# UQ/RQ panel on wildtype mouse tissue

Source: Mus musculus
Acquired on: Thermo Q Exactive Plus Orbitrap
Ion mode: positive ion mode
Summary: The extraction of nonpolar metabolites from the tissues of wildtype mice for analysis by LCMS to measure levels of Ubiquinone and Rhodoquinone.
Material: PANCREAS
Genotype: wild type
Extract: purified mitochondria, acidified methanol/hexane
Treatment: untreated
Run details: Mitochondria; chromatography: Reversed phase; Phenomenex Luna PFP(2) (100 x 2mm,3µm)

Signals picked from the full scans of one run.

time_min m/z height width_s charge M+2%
4.95 688.520 3.4e4 8 1 -
4.95 798.682 2.3e4 7 - -
4.96 895.691 5.8e4 3 - -
4.96 696.655 3.1e4 4 - -
4.97 790.613 3.8e4 8 - -
4.97 687.627 3.3e4 4 - -
4.97 727.503 3.3e4 4 - -
4.97 864.268 3.0e4 2 - -
4.97 927.754 2.6e4 6 - -
4.98 718.666 5.6e4 4 1 -
4.98 940.746 3.2e4 5 - -
4.98 869.730 2.4e4 3 - -
4.99 810.576 5.8e4 11 - -
4.99 692.651 3.8e4 9 - -
4.99 717.546 3.1e4 6 - -
4.99 779.582 2.7e4 4 - -
4.99 888.665 2.6e4 8 1 -
5.00 730.423 6.9e4 94 - -
5.00 809.601 3.6e4 5 - -
5.00 776.707 3.3e4 8 - -
5.00 709.385 2.8e4 2 - -
5.00 750.689 2.7e4 9 1 -
5.00 927.746 2.6e4 9 - -
5.00 901.754 2.4e4 4 - -
5.00 910.702 2.2e4 5 - -
5.01 831.578 7.2e4 4 1 -
5.01 726.631 4.7e4 7 - -
5.01 708.661 3.4e4 14 1 74
5.01 923.779 3.0e4 4 - -
5.01 812.703 2.8e4 2 - -
5.01 720.673 2.6e4 6 - -
5.01 878.798 2.5e4 4 - -
5.01 843.715 2.5e4 4 - -
5.01 962.791 2.4e4 12 - -
5.01 899.751 2.2e4 6 - -
5.01 894.752 2.2e4 9 - -
5.02 955.722 4.4e4 4 1 -
5.02 764.716 4.2e4 14 - -
5.02 825.660 4.0e4 6 - -
5.02 764.522 3.7e4 6 - -
5.02 731.587 3.5e4 4 - -
5.02 654.639 3.4e4 10 1 -
5.02 784.586 3.3e4 9 - -
5.02 895.739 2.8e4 4 - -
5.02 822.732 2.7e4 7 1 -
5.02 864.766 2.4e4 5 - -
5.02 935.693 2.4e4 4 - -
5.02 795.635 2.3e4 4 - -
5.02 956.217 2.2e4 5 2 -
5.03 799.483 6.7e4 9 - -
5.03 642.603 6.4e4 6 1 -
5.03 801.473 5.6e4 10 1 -
5.03 736.684 4.9e4 11 1 -
5.03 798.490 3.3e4 9 - -
5.03 780.702 3.1e4 15 - -
5.03 706.664 3.1e4 12 - -
5.03 601.466 3.0e4 41 - -
5.03 806.574 2.8e4 18 - -
5.03 782.559 2.5e4 7 - -
5.04 977.718 7.9e4 5 1 -
5.04 630.402 6.6e4 6 1 -
5.04 694.698 5.9e4 7 - -
5.04 772.638 5.2e4 7 1 -
5.04 600.615 4.4e4 8 1 -
5.04 753.527 4.2e4 6 1 -
5.04 704.528 3.9e4 8 - -
5.04 732.550 3.8e4 9 - -
5.04 648.920 3.4e4 6 - -
5.04 768.539 3.4e4 11 - -
5.04 631.839 3.3e4 6 - -
5.04 741.649 3.0e4 14 - -
5.04 774.433 3.0e4 10 - -
5.04 907.648 2.9e4 13 - -
5.04 816.646 2.7e4 22 - -
5.04 794.701 2.6e4 7 - -
5.04 635.456 2.4e4 4 - -
5.05 800.478 5.8e4 10 - -
5.05 705.540 4.4e4 6 - -
5.05 677.090 3.7e4 4 2 -
5.05 826.150 3.6e4 4 - -
5.05 767.529 3.4e4 15 - -
5.05 648.338 3.3e4 6 - -
5.05 777.578 2.7e4 28 - -
5.05 775.579 2.4e4 11 - -
5.05 787.599 2.3e4 7 - -
5.06 778.714 3.5e4 10 - -
5.06 735.706 3.4e4 5 - -
5.06 767.652 3.1e4 6 - -
5.06 834.752 3.0e4 19 1 86
5.06 758.571 2.7e4 57 1 -
5.06 933.696 2.6e4 8 - -
5.06 878.777 2.2e4 9 - -
5.07 834.590 6.6e4 6 - -
5.07 792.680 5.1e4 4 - -
5.07 740.644 4.6e4 6 - -
5.07 856.681 4.2e4 5 1 63
5.07 811.612 3.4e4 4 - -
5.07 798.638 3.4e4 6 - -
5.07 855.174 2.9e4 5 - -
5.07 799.644 2.8e4 11 - -
5.07 854.705 2.7e4 9 - -
5.07 842.685 2.6e4 19 - -
5.07 655.518 2.3e4 5 - -
5.08 766.665 5.4e4 5 - -
5.08 732.678 3.5e4 6 - -
5.09 669.425 3.7e4 17 - -
5.09 724.533 3.4e4 6 - -
5.09 834.220 2.9e4 4 1 -
5.09 733.678 2.8e4 3 - -
5.09 911.719 2.7e4 11 - -
5.10 797.645 7.3e4 7 - -
5.10 835.585 4.9e4 7 - -
5.10 716.529 4.8e4 6 - -
5.10 715.511 4.4e4 3 - -
5.10 679.476 3.5e4 20 - -
5.10 660.577 3.5e4 4 - -
5.10 795.636 2.6e4 2 - -
5.10 817.638 2.6e4 10 - -
5.10 991.738 2.4e4 6 - -
5.10 837.585 2.4e4 9 - -
5.10 718.517 2.4e4 6 - -
5.10 647.617 2.3e4 13 - -
5.10 604.396 2.2e4 6 - -
5.10 914.752 2.2e4 18 - -
5.11 814.662 5.8e4 4 - -
5.11 615.623 5.0e4 6 - -
5.11 883.695 4.3e4 4 2 -
5.11 818.624 4.0e4 4 - -
5.11 879.594 3.2e4 4 - -
5.11 793.587 3.1e4 10 - -
5.11 770.659 3.1e4 9 - -
5.11 717.509 2.5e4 3 - -
5.11 780.708 2.3e4 8 - -
5.12 714.516 3.9e4 6 - -
5.12 819.596 2.9e4 12 - -
5.12 654.629 2.5e4 7 - -
5.13 860.670 7.8e4 4 1 -
5.13 815.676 3.2e4 7 - -
5.13 902.678 2.9e4 14 - -
5.13 871.721 2.6e4 8 - -
5.14 705.507 3.7e4 4 - -
5.14 706.677 3.3e4 11 - -
5.14 750.706 3.0e4 7 - -
5.14 822.745 2.9e4 34 - -
5.14 785.693 2.5e4 3 - -
5.14 700.557 2.5e4 10 - -
5.15 896.731 3.3e4 12 - -
5.15 669.639 3.0e4 9 - -
5.15 869.702 2.6e4 4 - -
5.15 775.452 2.5e4 7 - -
5.15 893.698 2.4e4 12 - -
5.15 942.759 2.3e4 7 - -
5.15 861.475 2.2e4 4 - -
5.15 748.700 2.2e4 9 - -
5.16 722.671 2.5e4 9 - -
5.17 867.655 5.8e4 4 1 -
5.17 916.689 4.9e4 8 1 -
5.17 928.731 4.9e4 4 1 65
5.17 688.636 3.6e4 4 - -
5.17 755.671 2.7e4 7 - -
5.18 669.537 4.1e4 4 - -
5.18 641.590 3.0e4 5 - -
5.18 689.646 2.9e4 9 - -
5.19 749.547 6.4e4 4 - -
5.19 765.521 4.3e4 79 - -
5.19 696.660 3.2e4 3 - -
5.19 641.583 3.0e4 7 - -
5.19 782.566 2.2e4 22 - -
5.19 919.696 2.2e4 4 - -
5.20 765.518 3.5e4 6 - -
5.20 941.744 3.1e4 12 2 -
5.20 958.755 2.9e4 6 1 -
5.20 791.554 2.4e4 7 - -
5.21 738.507 8.3e4 74 - -
5.21 664.635 7.1e4 8 - -
5.21 817.464 6.9e4 18 - -
5.21 688.519 4.1e4 27 - -
5.21 685.637 3.5e4 9 - -
5.21 669.416 3.1e4 7 - -
5.21 746.570 3.0e4 11 - -
5.21 602.586 2.9e4 13 - -
5.21 764.717 2.6e4 21 - -
5.21 885.720 2.4e4 9 - -
5.21 886.721 2.3e4 14 - -
5.21 797.673 2.2e4 5 - -
5.21 861.496 2.2e4 14 - -
5.22 634.454 7.0e4 27 - -
5.22 792.560 3.2e4 18 - -
5.22 970.755 3.2e4 10 2 -
5.22 679.487 3.2e4 5 - -
5.22 635.467 3.1e4 18 - -
5.22 708.668 2.6e4 8 - -
5.22 863.616 2.2e4 15 - -
5.23 740.538 5.4e4 6 - -
5.23 713.647 3.1e4 14 1 -
5.23 848.773 2.9e4 9 - -
5.24 870.735 3.3e4 9 1 -
5.24 901.750 2.8e4 10 - -
5.24 754.665 2.5e4 7 - -
5.25 684.636 6.6e4 7 - -
